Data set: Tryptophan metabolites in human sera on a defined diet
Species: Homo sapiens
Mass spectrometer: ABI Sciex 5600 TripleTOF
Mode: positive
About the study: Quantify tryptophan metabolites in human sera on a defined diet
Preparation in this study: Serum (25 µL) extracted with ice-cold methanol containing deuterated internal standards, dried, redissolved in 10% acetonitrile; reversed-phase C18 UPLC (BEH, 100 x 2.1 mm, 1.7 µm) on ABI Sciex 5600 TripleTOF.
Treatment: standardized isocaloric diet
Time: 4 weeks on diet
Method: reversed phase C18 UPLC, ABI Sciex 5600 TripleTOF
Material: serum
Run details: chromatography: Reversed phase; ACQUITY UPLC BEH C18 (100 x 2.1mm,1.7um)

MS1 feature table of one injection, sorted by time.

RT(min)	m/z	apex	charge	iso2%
12.69	329.045	1.1e3	-	-
12.69	327.047	1.1e3	-	-
12.69	351.030	1.0e3	-	-
12.69	251.028	5.1e2	-	-
12.69	225.173	2.9e2	-	-
12.73	449.391	9.3e2	-	-
12.73	409.392	7.4e2	-	-
12.73	491.369	5.5e2	-	-
12.73	331.230	4.2e2	-	-
12.73	294.276	3.0e2	-	-
12.73	475.359	3.0e2	-	-
12.73	307.226	2.8e2	-	-
12.73	261.177	1.4e2	-	-
12.77	265.172	1.1e3	-	-
12.77	298.309	1.0e3	-	-
12.77	262.284	7.3e2	-	-
12.77	478.362	6.4e2	-	-
12.77	418.303	6.3e2	-	-
12.77	462.338	4.5e2	-	-
12.77	269.278	3.7e2	-	-
12.80	309.167	6.6e2	-	-
12.80	364.326	4.0e2	-	-
12.80	265.209	2.8e2	-	-
12.80	181.141	2.5e2	-	-
12.80	181.179	2.2e2	-	-
12.80	345.184	1.9e2	-	-
12.84	126.973	3.6e2	-	-
12.84	136.074	3.2e2	-	-
12.84	188.074	2.0e2	-	-
12.84	325.287	1.8e2	-	-
12.84	237.136	1.7e2	-	-
12.84	245.179	1.3e2	-	-
12.88	257.205	9.0e2	-	-
12.88	69.049	2.7e2	-	-
12.88	409.270	2.5e2	-	-
12.88	263.191	1.8e2	-	-
12.88	199.116	1.3e2	-	-
12.92	184.093	1.1e3	-	-
12.92	349.325	1.1e3	-	-
12.92	489.378	9.2e2	-	-
